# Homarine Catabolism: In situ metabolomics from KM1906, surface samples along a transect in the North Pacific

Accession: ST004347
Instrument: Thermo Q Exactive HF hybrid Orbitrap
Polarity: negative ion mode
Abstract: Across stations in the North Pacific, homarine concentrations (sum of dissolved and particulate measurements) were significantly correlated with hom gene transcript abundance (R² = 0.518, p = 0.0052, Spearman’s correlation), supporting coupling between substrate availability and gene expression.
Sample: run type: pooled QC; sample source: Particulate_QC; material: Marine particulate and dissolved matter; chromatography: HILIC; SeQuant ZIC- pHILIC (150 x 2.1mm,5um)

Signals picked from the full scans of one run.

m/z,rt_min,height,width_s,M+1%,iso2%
165.040,20.04,5.9e4,9,-,-
136.947,20.06,9.4e4,23,-,-
293.891,20.06,6.7e4,16,-,-
274.881,20.06,6.2e4,8,-,-
201.078,20.07,6.8e4,15,-,-
141.937,20.07,6.4e4,12,-,-
185.083,20.07,6.4e4,12,-,-
120.056,20.09,4.2e5,10,-,-
163.062,20.09,4.2e5,10,-,-
131.035,20.09,4.0e5,7,-,-
134.035,20.09,3.9e5,10,-,-
136.051,20.09,3.7e5,10,-,-
105.045,20.09,3.5e5,10,-,-
121.051,20.09,3.3e5,14,-,-
171.067,20.09,3.2e5,7,-,-
150.066,20.09,3.0e5,10,-,-
61.001,20.09,3.0e5,22,-,-
118.040,20.09,3.0e5,7,-,-
157.051,20.09,2.9e5,7,-,-
66.008,20.09,2.5e5,20,-,-
133.051,20.09,2.4e5,9,-,-
159.067,20.09,2.2e5,21,-,-
107.024,20.09,2.2e5,11,-,-
186.078,20.09,2.1e5,7,-,-
90.009,20.09,2.1e5,4,-,-
95.024,20.09,2.0e5,19,-,-
124.051,20.09,2.0e5,7,-,-
187.062,20.09,2.0e5,4,-,-
162.066,20.09,1.9e5,7,-,-
149.046,20.09,1.9e5,6,-,-
144.056,20.09,1.5e5,15,-,-
119.024,20.09,1.5e5,7,-,-
172.062,20.09,1.4e5,19,-,-
111.055,20.09,1.4e5,11,-,-
135.055,20.09,1.2e5,14,-,-
166.061,20.09,1.2e5,15,-,-
164.046,20.09,1.1e5,25,-,-
191.057,20.09,9.5e4,6,-,-
108.056,20.09,9.2e4,14,-,-
173.082,20.09,8.8e4,22,-,-
178.061,20.09,8.7e4,9,-,-
210.078,20.09,7.8e4,7,-,-
228.088,20.09,6.9e4,11,-,-
200.094,20.09,6.7e4,6,-,-
110.024,20.09,5.7e4,7,-,-
177.041,20.09,5.7e4,7,-,-
141.000,20.11,1.9e5,31,-,-
262.953,20.14,6.6e4,7,-,-
88.003,20.14,6.1e4,11,-,-
105.935,20.14,5.9e4,21,-,-
194.927,20.14,5.8e4,7,-,-
328.982,20.15,1.3e5,12,-,-
288.909,20.15,7.3e4,16,-,-
192.911,20.15,6.7e4,40,-,-
74.992,20.17,5.3e4,15,-,-
78.958,20.18,6.7e4,73,-,-
135.035,20.20,5.2e4,12,-,-
237.124,20.21,6.8e4,33,-,-
114.935,20.21,5.7e4,19,-,-
123.901,20.23,1.1e5,9,-,-
484.880,20.23,7.9e4,35,-,-
274.881,20.23,6.2e4,17,-,-
297.917,20.25,6.4e4,7,-,-
360.899,20.25,6.2e4,36,-,-
113.023,20.25,5.6e4,9,-,-
473.283,20.26,6.5e4,31,-,-
116.982,20.26,5.8e4,51,-,-
212.133,20.28,9.9e4,34,-,-
84.019,20.29,1.0e5,3,-,-
139.050,20.29,9.4e4,10,-,-
133.059,20.29,7.5e4,16,-,-
357.884,20.29,6.1e4,48,-,-
280.903,20.29,6.0e4,8,-,-
259.921,20.29,5.6e4,15,-,-
418.847,20.32,8.0e4,7,-,-
366.927,20.32,6.8e4,7,-,-
211.912,20.32,6.6e4,7,-,-
212.235,20.34,6.4e4,7,-,-
518.850,20.34,5.6e4,10,-,-
179.057,20.37,6.9e4,22,-,-
61.017,20.43,1.3e5,6,-,-
227.034,20.45,8.9e4,29,-,-
192.911,20.45,8.7e4,19,-,-
458.840,20.45,8.6e4,25,-,-
112.998,20.46,5.9e4,34,-,-
185.154,20.46,5.6e4,14,-,-
212.236,20.48,8.5e4,17,-,-
80.916,20.49,1.6e5,3,-,-
78.918,20.49,1.4e5,5,-,-
416.873,20.51,5.3e4,22,-,-
115.014,20.52,5.8e4,9,-,-
86.024,20.54,3.5e5,24,-,-
82.040,20.54,3.0e5,20,-,-
65.997,20.54,2.6e5,23,-,-
97.040,20.54,2.1e5,20,-,-
69.008,20.54,1.6e5,20,-,-
67.029,20.54,1.2e5,23,-,-
143.070,20.54,7.5e4,36,-,-
88.003,20.54,6.5e4,24,-,-
153.030,20.54,5.9e4,15,-,-
124.051,20.56,3.0e5,20,-,-
110.035,20.56,2.9e5,20,-,-
162.066,20.56,2.8e5,24,-,-
138.066,20.56,2.5e5,20,-,-
111.019,20.56,2.3e5,14,-,-
137.035,20.56,2.1e5,21,-,-
202.073,20.56,2.0e5,21,-,-
111.055,20.56,1.8e5,24,-,-
173.046,20.56,1.8e5,39,-,-
96.008,20.56,1.8e5,22,-,-
173.082,20.56,1.5e5,16,-,-
140.046,20.56,1.4e5,25,-,-
150.030,20.56,1.4e5,26,-,-
74.024,20.56,1.3e5,41,-,-
94.003,20.56,1.3e5,19,-,-
139.050,20.56,1.1e5,7,-,-
98.035,20.56,9.5e4,14,-,-
205.073,20.56,9.4e4,14,-,-
206.163,20.56,8.0e4,17,-,-
174.946,20.56,6.0e4,9,-,-
180.077,20.56,5.4e4,15,-,-
157.051,20.57,3.7e5,43,-,-
171.067,20.57,3.4e5,25,-,-
90.009,20.57,2.5e5,20,-,-
147.067,20.57,2.3e5,10,-,-
156.954,20.57,1.7e5,27,-,-
127.050,20.57,1.3e5,12,-,-
193.072,20.57,1.3e5,10,-,-
178.061,20.57,1.2e5,21,-,-
112.039,20.57,8.9e4,39,-,-
162.030,20.57,6.0e4,16,-,-
125.034,20.59,2.5e5,8,-,-
227.037,20.59,1.0e5,19,-,-
161.082,20.59,9.7e4,33,-,-
108.039,20.59,8.8e4,18,-,-
61.001,20.60,3.4e5,61,-,-
220.936,20.60,6.1e4,13,-,-
283.630,20.60,5.8e4,7,-,-
118.040,20.62,4.1e5,44,-,-
93.008,20.62,2.5e5,24,-,-
201.078,20.62,1.4e5,9,-,-
94.029,20.62,1.2e5,22,-,-
89.013,20.62,1.2e5,5,-,-
151.062,20.62,8.8e4,17,-,-
151.050,20.62,8.4e4,15,-,-
200.057,20.62,8.4e4,25,-,-
149.035,20.62,7.7e4,7,-,-
114.935,20.62,6.9e4,6,-,-
214.081,20.63,3.2e5,6,-,-
119.024,20.63,2.0e5,22,-,-
114.019,20.63,1.8e5,38,-,-
191.057,20.63,1.6e5,10,-,-
135.055,20.63,1.6e5,20,-,-
120.019,20.63,1.2e5,9,-,-
176.046,20.63,9.1e4,20,-,-
158.046,20.63,8.4e4,12,-,-
243.100,20.63,6.8e4,14,-,-
203.057,20.63,6.6e4,22,-,-
169.051,20.63,6.2e4,19,-,-
84.027,20.63,6.2e4,20,-,-
174.078,20.63,5.4e4,10,-,-
101.060,20.66,3.5e5,201,-,-
203.093,20.66,1.0e5,20,-,-
156.056,20.66,8.8e4,21,-,-
312.899,20.66,8.3e4,34,-,-
204.089,20.66,7.9e4,12,-,-
117.045,20.66,5.5e4,8,-,-
61.001,20.68,2.7e5,10,-,-
93.033,20.68,2.6e5,101,-,-
121.028,20.68,2.6e5,333,-,-
212.134,20.68,8.0e4,7,-,-
96.055,20.70,1.3e5,19,-,-
228.089,20.70,1.3e5,18,-,-
158.035,20.70,1.0e5,8,-,-
157.086,20.70,7.3e4,17,-,-
100.003,20.70,6.9e4,4,-,-
215.068,20.70,5.7e4,9,-,-
149.054,20.70,5.4e4,12,-,-
159.067,20.71,3.8e5,25,-,-
189.077,20.71,2.6e5,21,-,-
187.062,20.71,2.1e5,45,-,-
160.051,20.71,1.9e5,21,-,-
183.067,20.71,1.5e5,7,-,-
135.030,20.71,1.0e5,19,-,-
227.034,20.71,9.8e4,6,-,-
191.093,20.71,9.3e4,22,-,-
168.041,20.71,8.4e4,20,-,-
128.034,20.71,8.1e4,105,-,-
142.040,20.71,8.1e4,18,-,-
164.082,20.71,8.1e4,42,-,-
217.072,20.71,7.9e4,17,-,-
184.967,20.71,6.8e4,12,-,-
137.054,20.71,6.2e4,11,-,-
159.030,20.71,5.7e4,11,-,-
416.872,20.71,5.6e4,6,-,-
101.023,20.73,2.0e5,123,-,-
71.013,20.74,7.6e4,159,-,-
440.873,20.74,7.0e4,10,-,-
146.024,20.76,6.9e4,47,-,-
230.105,20.76,6.3e4,15,-,-
174.078,20.76,6.0e4,12,-,-
99.019,20.77,1.8e5,23,-,-
129.055,20.77,1.0e5,17,-,-
100.039,20.77,9.1e4,28,-,-
141.030,20.77,6.9e4,40,-,-
294.904,20.77,6.5e4,22,-,-
294.888,20.77,6.3e4,11,-,-
81.045,20.79,3.7e5,24,-,-
95.024,20.79,3.6e5,21,-,-
123.055,20.79,3.5e5,24,-,-
125.034,20.79,3.2e5,11,-,-
108.019,20.79,3.1e5,20,-,-
98.024,20.79,3.1e5,24,-,-
107.043,20.79,2.9e5,25,-,-
121.040,20.79,2.7e5,23,-,-
149.046,20.79,2.5e5,22,-,-
161.046,20.79,2.2e5,23,-,-
166.061,20.79,2.0e5,21,-,-
146.071,20.79,2.0e5,21,-,-
190.073,20.79,1.8e5,9,-,-
113.034,20.79,1.6e5,9,-,-
188.057,20.79,1.5e5,36,-,-
138.030,20.79,1.4e5,23,-,-
108.056,20.79,1.2e5,20,-,-
118.941,20.79,1.1e5,25,-,-
212.017,20.79,1.0e5,54,-,-
200.094,20.79,1.0e5,20,-,-
135.019,20.79,9.4e4,19,-,-
104.024,20.79,9.0e4,17,-,-
160.062,20.79,8.9e4,21,-,-
176.082,20.79,8.9e4,7,-,-
210.078,20.79,8.9e4,20,-,-
154.061,20.79,8.7e4,7,-,-
137.046,20.79,8.4e4,20,-,-
177.041,20.79,8.3e4,19,-,-
112.984,20.79,7.1e4,36,-,-
241.084,20.79,7.0e4,10,-,-
135.067,20.79,6.9e4,15,-,-
88.003,20.79,6.8e4,6,-,-
232.084,20.79,6.8e4,15,-,-
97.003,20.79,6.2e4,21,-,-
162.078,20.79,6.2e4,6,-,-
85.040,20.79,5.9e4,6,-,-
214.080,20.80,3.3e5,47,14,-
185.083,20.80,9.5e4,22,-,-
254.907,20.80,6.4e4,7,-,-
257.925,20.82,1.0e5,31,-,-
110.024,20.82,9.2e4,21,-,-
357.884,20.82,8.4e4,27,-,-
74.991,20.82,6.1e4,22,-,-
140.977,20.82,5.7e4,17,-,-
492.853,20.83,6.3e4,7,-,-
358.860,20.83,6.1e4,7,-,-
204.913,20.83,5.5e4,7,-,-
430.836,20.85,5.4e4,20,-,-
122.035,20.87,3.3e5,5,-,-
212.235,20.87,9.9e4,25,-,-
98.963,20.87,5.2e4,7,-,-
61.017,20.88,2.4e5,16,-,-
122.024,20.88,6.5e4,10,-,-
214.080,20.90,3.8e5,76,-,-
129.091,20.90,2.0e5,140,-,-
157.011,20.90,9.1e4,21,-,-
415.875,20.90,8.9e4,35,-,-
211.911,20.91,1.4e5,11,-,-
186.078,20.93,2.3e5,19,-,-
117.045,20.93,6.7e4,5,-,-
87.044,20.94,3.5e5,74,-,-
66.008,20.94,2.8e5,14,-,-
75.008,20.94,1.6e5,65,-,-
184.062,20.94,1.4e5,27,-,-
72.992,20.94,1.0e5,46,-,-
288.909,20.94,9.7e4,49,-,-
137.046,20.94,9.3e4,19,-,-
210.078,20.94,8.2e4,6,-,-
165.040,20.94,7.7e4,34,-,-
138.940,20.94,6.8e4,67,-,-
137.054,20.94,6.7e4,16,-,-
366.927,20.94,6.4e4,6,-,-
76.003,20.94,5.9e4,7,-,-
158.035,20.94,5.7e4,16,-,-
141.066,20.96,5.5e4,10,-,-
92.049,20.97,2.2e5,86,-,-
320.896,20.97,9.3e4,21,-,-
200.093,20.97,8.0e4,44,-,-
115.029,20.97,6.0e4,18,-,-
174.946,20.97,5.7e4,32,-,-
110.043,20.99,1.1e5,17,-,-
78.918,20.99,6.7e4,18,-,-
536.817,20.99,6.5e4,10,-,-
196.902,20.99,6.4e4,14,-,-
135.019,20.99,5.5e4,14,-,-
115.039,21.01,1.7e5,105,-,-
134.071,21.01,1.2e5,14,-,-
151.062,21.01,9.2e4,32,-,-
154.061,21.01,7.8e4,16,-,-
72.008,21.01,7.8e4,50,-,-
200.057,21.01,7.7e4,14,-,-
146.054,21.01,6.6e4,7,-,-
182.056,21.01,6.1e4,7,-,-
255.100,21.01,5.4e4,11,-,-
61.001,21.02,2.7e5,10,-,-
183.067,21.02,5.6e4,8,-,-
360.899,21.02,5.5e4,11,-,-
164.951,21.02,5.2e4,7,-,-
179.057,21.04,9.8e4,12,-,-
104.024,21.04,8.0e4,16,-,-
229.084,21.04,7.0e4,4,-,-
217.072,21.04,5.5e4,10,-,-
397.864,21.05,8.3e4,64,-,-
112.998,21.05,8.0e4,7,-,-
191.093,21.05,7.8e4,20,-,-
418.847,21.05,6.5e4,5,-,-
88.003,21.05,5.6e4,13,-,-
149.008,21.07,5.3e4,10,-,-
395.869,21.08,7.1e4,29,-,-
197.957,21.08,7.1e4,9,-,-
174.066,21.15,1.2e5,6,-,-
204.088,21.15,1.0e5,6,-,-
142.040,21.15,9.2e4,5,-,-
108.038,21.15,9.1e4,30,-,-
210.078,21.15,8.6e4,9,-,-
338.895,21.15,8.2e4,61,-,-
222.914,21.15,8.2e4,22,-,-
177.041,21.15,7.8e4,18,-,-
203.093,21.15,6.8e4,13,-,-
156.056,21.15,6.6e4,22,-,-
199.062,21.15,6.2e4,10,-,-
95.024,21.18,3.2e5,22,-,-
165.077,21.18,1.1e5,61,-,-
183.067,21.18,9.2e4,7,-,-
132.019,21.18,7.7e4,16,-,-
100.003,21.18,7.6e4,37,-,-
141.030,21.18,6.4e4,12,-,-
156.907,21.19,7.6e4,46,-,-
184.967,21.22,5.6e4,9,-,-
114.935,21.22,5.4e4,7,-,-
212.131,21.24,1.1e5,57,-,-
518.850,21.24,6.8e4,16,-,-
360.899,21.24,6.3e4,13,-,-
392.863,21.24,5.9e4,7,-,-
420.855,21.25,9.4e4,29,-,-
473.846,21.25,6.5e4,12,-,-
87.019,21.29,6.9e4,60,-,-
212.016,21.30,8.1e4,20,-,-
176.082,21.30,5.4e4,9,-,-
158.016,21.32,6.1e4,5,-,-
88.003,21.32,5.8e4,15,-,-
98.963,21.32,5.8e4,11,-,-
262.953,21.35,7.2e4,17,-,-
274.881,21.35,5.8e4,21,-,-
61.001,21.36,8.9e4,7,-,-
117.928,21.36,8.4e4,38,-,-
418.847,21.36,6.5e4,18,-,-
187.097,21.36,5.3e4,7,-,-
119.060,21.38,1.1e5,7,-,-
149.035,21.38,5.8e4,10,-,-
366.927,21.39,5.8e4,29,-,-
177.077,21.41,2.6e5,20,-,-
133.040,21.41,1.9e5,6,-,-
179.057,21.41,1.2e5,7,-,-
196.062,21.41,8.7e4,26,-,-
135.030,21.41,8.1e4,12,-,-
172.051,21.41,6.4e4,13,-,-
227.057,21.43,9.3e4,41,-,-
93.018,21.43,8.3e4,9,-,-
397.864,21.43,5.5e4,21,-,-
157.011,21.44,9.4e4,48,-,-
122.023,21.44,6.0e4,9,-,-
222.914,21.47,6.1e4,16,-,-
288.909,21.49,7.7e4,11,-,-
176.928,21.49,6.7e4,20,-,-
283.630,21.49,5.6e4,34,-,-
473.846,21.50,5.8e4,19,-,-
203.093,21.52,9.0e4,7,-,-
158.046,21.52,8.7e4,17,-,-
98.035,21.53,8.3e4,13,-,-
107.037,21.53,8.1e4,26,-,-
165.040,21.53,6.5e4,23,-,-
257.925,21.53,6.4e4,11,-,-
137.035,21.55,2.6e5,7,-,-
185.083,21.55,1.2e5,8,-,-
212.132,21.55,1.0e5,36,-,-
89.013,21.55,9.1e4,6,-,-
151.062,21.55,6.7e4,8,-,-
204.088,21.55,6.6e4,6,-,-
225.089,21.55,6.6e4,7,-,-
123.999,21.55,5.8e4,15,-,-
117.045,21.55,5.5e4,6,-,-
100.039,21.56,9.3e4,12,-,-
135.030,21.56,6.0e4,6,-,-
141.000,21.58,2.0e5,89,-,-
67.029,21.58,1.6e5,17,-,-
188.057,21.58,6.9e4,14,-,-
137.046,21.58,6.8e4,6,-,-
130.040,21.60,4.0e5,8,-,-
133.051,21.60,3.5e5,8,-,-
186.078,21.60,2.1e5,10,-,-
146.035,21.60,1.8e5,10,-,-
119.024,21.60,1.8e5,10,-,-
